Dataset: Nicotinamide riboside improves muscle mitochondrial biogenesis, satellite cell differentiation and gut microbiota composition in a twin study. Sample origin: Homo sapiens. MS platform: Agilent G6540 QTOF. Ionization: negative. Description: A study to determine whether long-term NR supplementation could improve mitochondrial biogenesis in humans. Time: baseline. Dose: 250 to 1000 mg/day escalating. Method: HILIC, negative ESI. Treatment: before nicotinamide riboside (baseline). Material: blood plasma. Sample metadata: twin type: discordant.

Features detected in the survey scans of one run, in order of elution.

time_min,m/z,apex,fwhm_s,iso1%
8.78,531.000,8.4e2,15,-
8.78,324.991,8.1e2,13,-
8.79,408.992,1.1e3,45,-
8.80,672.997,8.4e2,13,-
8.80,390.994,8.2e2,4,-
8.83,508.998,9.1e2,10,-
8.83,563.001,8.7e2,12,-
8.83,665.000,8.6e2,23,-
8.84,562.992,8.2e2,17,-
8.84,480.995,8.0e2,2,-
8.85,350.989,1.0e3,24,-
8.86,432.994,8.8e2,34,-
8.86,344.990,7.9e2,19,-
8.87,374.990,1.0e3,37,-
8.89,456.993,7.9e2,43,-
8.90,631.001,7.8e2,7,-
8.91,309.000,9.6e2,9,-
8.91,334.994,9.0e2,28,-
8.91,418.998,8.1e2,13,-
8.93,356.993,9.7e2,18,-
8.93,386.994,8.6e2,11,-
8.94,605.000,8.7e2,5,-
8.94,450.994,8.2e2,24,-
8.94,437.000,8.1e2,10,-
8.94,480.995,7.9e2,8,-
8.95,302.994,9.7e2,7,-
8.96,612.998,8.2e2,17,-
8.97,472.992,8.4e2,4,-
8.97,402.997,7.9e2,5,-
8.98,416.997,8.4e2,20,-
8.98,294.985,8.0e2,5,-
8.98,406.993,7.9e2,20,-
8.99,314.990,9.8e2,24,-
8.99,259.001,8.0e2,15,-
9.00,582.998,8.0e2,26,-
9.02,522.995,9.7e2,28,-
9.02,468.995,9.3e2,7,-
9.02,529.005,8.9e2,15,-
9.02,476.999,8.6e2,15,-
9.02,372.998,8.5e2,6,-
9.02,426.989,8.1e2,15,-
9.02,568.994,7.8e2,6,-
9.03,654.994,8.8e2,6,-
9.04,490.996,1.1e3,13,-
9.04,338.999,1.0e3,4,-
9.04,428.989,9.3e2,4,-
9.06,499.000,8.5e2,33,-
9.07,326.991,1.2e3,44,-
9.07,452.994,8.2e2,7,-
9.08,296.997,8.5e2,17,-
9.08,663.008,7.8e2,13,-
9.08,601.003,7.8e2,4,-
9.08,318.986,7.8e2,3,-
9.10,1033.990,1.0e3,68,-
9.10,554.999,8.4e2,46,-
9.10,344.986,8.3e2,6,-
9.10,530.993,8.0e2,24,-
9.10,733.001,7.9e2,3,-
9.12,567.001,8.5e2,9,-
9.12,584.993,7.9e2,12,-
9.13,306.999,8.3e2,6,-
9.13,450.992,7.9e2,26,-
9.14,356.997,8.6e2,9,-
9.15,473.001,8.7e2,10,-
9.15,354.996,8.0e2,12,-
9.15,565.002,8.0e2,52,-
9.15,623.000,7.9e2,28,-
9.16,244.987,8.7e2,22,-
9.16,402.992,7.9e2,11,-
9.17,256.985,9.3e2,25,-
9.17,346.995,7.9e2,10,-
9.17,546.996,7.8e2,14,-
9.18,268.986,9.7e2,25,-
9.19,468.992,9.1e2,15,-
9.19,482.998,9.1e2,23,-
9.19,471.000,8.4e2,17,-
9.20,458.992,9.3e2,30,-
9.21,294.984,9.9e2,8,-
9.21,543.005,8.2e2,7,-
9.22,240.990,8.4e2,12,-
9.23,376.989,1.0e3,24,-
9.23,226.994,9.5e2,20,-
9.23,438.997,8.5e2,13,-
9.23,534.998,8.5e2,17,-
9.24,424.988,7.9e2,13,-
9.24,602.994,7.8e2,9,-
9.24,440.994,7.8e2,11,-
9.25,268.988,9.2e2,21,-
9.25,344.982,8.9e2,7,-
9.26,422.999,9.7e2,34,-
9.26,442.997,8.5e2,17,-
9.27,426.985,8.5e2,20,-
9.27,472.993,8.0e2,23,-
9.28,312.992,8.3e2,4,-
9.29,350.992,8.5e2,12,-
9.29,318.983,8.2e2,16,-
9.31,374.990,1.1e3,12,-
9.31,376.988,9.9e2,26,-
9.31,502.997,8.6e2,44,-
9.32,416.995,8.5e2,12,-
9.33,276.996,9.0e2,7,-
9.33,382.997,8.5e2,17,-
9.34,446.999,9.3e2,3,-
9.35,470.993,9.7e2,13,-
9.35,646.998,7.9e2,13,-
9.35,500.997,7.8e2,21,-
9.36,813.010,7.8e2,20,-
9.37,374.991,1.0e3,9,-
9.37,228.991,9.5e2,7,-
9.38,390.994,8.9e2,7,-
9.39,510.992,8.6e2,14,-
9.40,542.997,8.3e2,9,-
9.40,482.995,7.8e2,27,-
9.41,384.990,7.9e2,15,-
9.42,356.995,8.9e2,29,-
9.42,458.994,8.8e2,7,-
9.43,262.994,9.8e2,15,-
9.43,583.000,8.5e2,11,-
9.43,422.997,8.5e2,10,-
9.43,600.999,8.2e2,8,-
9.43,526.997,7.9e2,21,-
9.44,546.997,7.9e2,13,-
9.45,480.999,9.5e2,8,-
9.45,226.994,9.5e2,9,-
9.45,550.999,9.0e2,4,-
9.46,308.998,1.1e3,35,-
9.46,342.986,7.9e2,9,-
9.47,294.986,1.1e3,17,-
9.48,451.000,8.2e2,9,-
9.48,396.997,8.0e2,14,-
9.50,391.000,8.6e2,8,-
9.50,372.998,8.0e2,6,-
9.51,322.997,9.5e2,13,-
9.51,520.994,8.8e2,23,-
9.51,452.997,8.8e2,16,-
9.51,250.994,8.1e2,60,-
9.52,528.997,8.3e2,31,-
9.53,596.998,8.6e2,22,-
9.53,464.998,8.3e2,10,-
9.54,738.999,7.9e2,2,-
9.56,466.996,8.9e2,17,-
9.56,256.986,8.2e2,13,-
9.56,632.995,8.0e2,10,-
9.56,486.999,8.0e2,20,-
9.57,440.993,8.6e2,12,-
9.58,338.995,8.7e2,10,-
9.58,440.998,8.2e2,8,-
9.58,226.990,7.9e2,7,-
9.59,320.997,8.2e2,10,-
9.61,386.996,8.0e2,11,-
9.62,442.993,8.0e2,4,-
9.62,651.005,8.0e2,18,-
9.63,450.994,1.0e3,52,-
9.65,388.988,8.4e2,12,-
9.65,286.989,8.1e2,13,-
9.67,473.002,8.5e2,6,-
9.68,350.993,1.2e3,23,-
9.68,374.995,9.6e2,9,-
9.68,334.992,8.7e2,7,-
9.68,522.996,8.6e2,31,-
9.68,382.992,8.3e2,9,-
9.68,390.998,8.0e2,25,-
9.69,268.986,1.1e3,10,-
9.69,707.006,9.3e2,10,-
9.69,560.992,7.9e2,12,-
9.70,416.994,1.0e3,9,-
9.70,418.995,8.6e2,10,-
9.70,280.987,7.9e2,9,-
9.71,536.991,8.6e2,9,-
9.71,336.989,8.4e2,15,-
9.71,256.988,7.8e2,12,-
9.71,130.992,7.8e2,8,-
9.72,598.995,1.0e3,5,-
9.72,584.999,8.2e2,23,-
9.74,314.990,9.2e2,41,-
9.74,400.989,9.0e2,12,-
9.74,392.992,8.2e2,6,-
9.75,472.993,8.8e2,7,-
9.76,376.990,9.3e2,37,-
9.76,318.986,9.2e2,15,-
9.76,586.999,8.8e2,29,-
9.76,552.998,7.8e2,7,-
9.77,374.990,9.5e2,15,-
9.78,342.991,8.5e2,11,-
9.78,370.996,8.5e2,26,-
9.78,590.994,8.1e2,10,-
9.79,432.998,1.0e3,20,-
9.79,454.995,9.4e2,13,-
9.79,302.989,8.1e2,17,-
9.81,358.996,9.3e2,26,-
9.81,484.995,8.5e2,37,-
9.82,226.993,7.8e2,12,-
9.83,326.990,1.2e3,40,-
9.83,294.984,1.1e3,13,-
9.83,230.990,8.1e2,7,-
9.84,368.995,8.1e2,10,-
9.86,649.003,8.0e2,8,-
9.87,356.999,1.0e3,7,-
9.87,470.995,8.3e2,9,-
9.88,424.993,8.0e2,15,-
9.90,418.997,9.0e2,6,-
9.90,292.986,8.2e2,9,-
9.90,598.999,7.8e2,15,-
9.91,522.996,1.1e3,21,-
9.91,1033.985,8.9e2,4,-
9.91,208.985,8.3e2,4,-
9.91,226.996,8.1e2,9,-
9.92,322.994,8.5e2,5,-
9.92,501.001,7.9e2,11,-
9.93,505.000,8.6e2,33,-
9.93,300.993,8.6e2,54,-
9.93,336.993,8.2e2,17,-
9.94,350.994,9.7e2,7,-
9.94,438.997,8.0e2,9,-
9.96,408.994,1.0e3,21,-
9.96,490.995,8.2e2,9,-
9.97,119.036,1.1e3,6,-
9.97,505.000,8.1e2,9,-
9.98,376.985,9.5e2,4,-
9.98,334.994,8.7e2,11,-
9.98,440.993,8.5e2,7,-
10.00,733.011,8.0e2,4,-
10.00,674.996,7.9e2,7,-
10.01,466.992,8.8e2,10,-
10.01,624.997,8.1e2,5,-
10.01,448.993,7.9e2,12,-
10.01,420.996,7.8e2,29,-
10.02,318.987,1.0e3,16,-
10.02,382.997,8.8e2,32,-
10.02,344.988,8.1e2,4,-
10.03,350.992,9.4e2,15,-
10.03,601.001,8.8e2,23,-
10.03,259.002,8.7e2,17,-
10.04,396.995,8.5e2,27,-
10.05,372.997,8.2e2,2,-
10.06,244.989,1.2e3,10,-
10.07,475.003,8.6e2,6,-
10.07,456.991,8.2e2,17,-
10.07,268.988,8.1e2,19,-
10.07,516.998,8.1e2,5,-
10.09,426.991,9.6e2,6,-
10.10,472.999,9.3e2,8,-
10.10,384.999,8.5e2,10,-
10.12,374.991,1.1e3,40,-
10.12,226.994,8.5e2,13,-
10.12,751.007,7.9e2,6,-
10.13,356.994,1.1e3,21,-
10.13,406.996,9.4e2,23,-
10.13,268.984,8.1e2,5,-
10.14,408.993,8.5e2,4,-
10.14,500.994,8.2e2,31,-
10.15,324.992,9.7e2,55,-
10.15,390.998,9.1e2,13,-
10.15,336.989,8.0e2,8,-
10.15,368.994,7.9e2,18,-
10.17,532.997,9.8e2,15,-
10.19,570.995,8.4e2,15,-
10.19,308.996,8.3e2,11,-
10.20,307.001,9.9e2,10,-
10.21,468.992,8.4e2,18,-
10.21,550.999,8.4e2,31,-
10.21,456.995,8.3e2,32,-
10.21,601.002,8.0e2,21,-
10.22,386.988,9.7e2,10,-
10.22,631.001,9.2e2,39,-
10.22,534.998,8.5e2,13,-
10.23,420.994,9.4e2,28,-
10.23,415.001,7.8e2,10,-
10.24,422.997,8.0e2,15,-
10.25,296.998,8.6e2,11,-
10.26,619.002,8.3e2,31,-
10.26,506.993,8.2e2,28,-
10.27,268.987,9.6e2,19,-
10.29,452.994,8.7e2,35,-
10.29,522.998,8.5e2,18,-
10.29,424.993,8.5e2,18,-
10.30,482.994,8.2e2,28,-
10.32,334.996,7.8e2,21,-
10.33,314.994,8.1e2,10,-
10.34,418.992,9.5e2,28,-
10.34,564.996,8.4e2,14,-
10.34,336.994,8.1e2,12,-
10.35,308.998,9.6e2,20,-
10.36,434.991,9.4e2,12,-
10.36,454.999,8.7e2,10,-
10.36,518.997,8.0e2,6,-
10.37,400.990,1.1e3,22,-
10.37,669.005,8.0e2,8,-
10.38,344.984,1.2e3,12,-
10.38,372.992,9.2e2,8,-
10.38,795.008,8.5e2,8,-
10.38,514.992,8.4e2,7,-
10.38,396.993,8.1e2,9,-
10.39,392.994,8.7e2,9,-
10.40,318.987,1.1e3,28,-
10.40,384.996,1.0e3,12,-
10.42,322.993,8.4e2,20,-
10.44,833.005,7.9e2,13,-
10.45,418.991,1.1e3,15,-
10.45,276.993,1.1e3,6,-
10.45,422.997,9.4e2,30,-
10.47,681.003,8.5e2,14,-
10.48,180.974,1.0e3,37,-
10.48,478.996,8.2e2,23,-
10.48,569.001,8.0e2,4,-
10.50,818.993,7.9e2,6,-
10.51,336.993,9.8e2,14,-
10.51,391.000,8.9e2,10,-
10.51,228.992,8.5e2,14,-
10.52,582.994,1.0e3,8,-
10.53,515.000,8.2e2,9,-
10.54,580.999,1.0e3,21,-
10.55,376.988,1.0e3,13,-
10.55,548.996,9.4e2,7,-
10.56,102.976,1.1e3,31,-
10.56,454.998,9.7e2,3,-
10.56,458.989,9.7e2,13,-
10.57,472.995,9.5e2,23,-
10.57,490.995,9.3e2,31,-
10.57,154.974,8.1e2,10,-
10.57,569.006,7.9e2,15,-
10.58,406.991,8.0e2,9,-
10.58,544.995,7.9e2,17,-
10.59,452.997,9.6e2,9,-
10.60,292.987,1.2e3,13,-
10.60,256.990,9.8e2,6,-
10.60,340.998,9.0e2,22,-
10.60,474.995,8.4e2,15,-
10.60,466.997,8.1e2,13,-
10.62,396.992,1.2e3,5,-
10.62,554.998,9.4e2,77,-
10.62,531.002,7.9e2,12,-
10.62,470.994,7.9e2,9,-
10.63,483.001,9.8e2,7,-
10.64,344.982,1.0e3,7,-
10.64,416.999,9.6e2,10,-
10.64,568.997,8.7e2,6,-
10.66,276.995,8.1e2,7,-
10.66,468.991,7.8e2,10,-
10.68,226.997,8.1e2,7,-
10.75,390.996,7.8e2,13,-
10.77,324.995,8.5e2,4,-
10.78,446.994,8.0e2,3,-
10.78,452.999,8.0e2,9,-
10.80,356.991,8.9e2,20,-
10.80,645.007,8.6e2,5,-
10.80,338.990,8.3e2,14,-
10.81,346.995,9.6e2,5,-
10.81,438.994,9.2e2,11,-
10.82,362.992,7.9e2,10,-
10.83,350.991,9.2e2,18,-
10.83,386.994,8.6e2,12,-
10.83,521.000,8.2e2,9,-
10.84,236.980,1.2e3,2,-
10.84,508.994,9.2e2,13,-
10.84,488.989,8.5e2,4,-
10.85,514.997,8.8e2,10,-
10.85,392.992,8.3e2,15,-
10.86,558.998,8.8e2,12,-
10.86,432.997,8.5e2,11,-
10.86,354.997,8.3e2,10,-
10.87,456.994,9.8e2,9,-
10.87,466.993,8.8e2,9,-
10.88,485.005,9.6e2,6,-
10.88,380.997,8.3e2,10,-
10.89,791.000,9.0e2,6,-
10.89,592.991,8.7e2,7,-
10.89,561.001,8.7e2,8,-
10.89,664.995,8.1e2,7,-
10.89,771.003,7.9e2,13,-
10.90,518.992,1.1e3,7,-
10.90,901.009,8.4e2,12,-
10.90,502.996,8.1e2,24,-
10.90,274.995,8.1e2,4,-
10.90,474.995,8.0e2,10,-
10.91,679.004,1.1e3,9,-
10.91,528.993,9.5e2,8,-
10.91,630.995,9.1e2,7,-
10.91,312.992,8.2e2,15,-
10.92,536.998,8.9e2,15,-
10.92,402.999,8.5e2,11,-
10.92,667.004,8.3e2,7,-
10.92,388.993,7.9e2,9,-
10.93,565.003,1.2e3,4,-
10.93,398.995,1.0e3,7,-
10.93,302.989,9.8e2,12,-
10.93,657.004,8.3e2,10,-
10.94,332.996,1.0e3,4,-
10.94,641.001,8.5e2,6,-
10.94,680.996,8.2e2,18,-
10.95,412.999,1.1e3,7,-
10.95,259.000,1.1e3,4,-
10.95,280.991,1.0e3,9,-
10.95,228.991,8.9e2,8,-
10.95,619.004,8.6e2,21,-
10.96,506.993,1.1e3,13,-
10.96,296.999,9.5e2,14,-
10.96,603.005,9.1e2,9,-
10.96,683.000,8.8e2,12,-
10.97,622.999,1.2e3,17,-
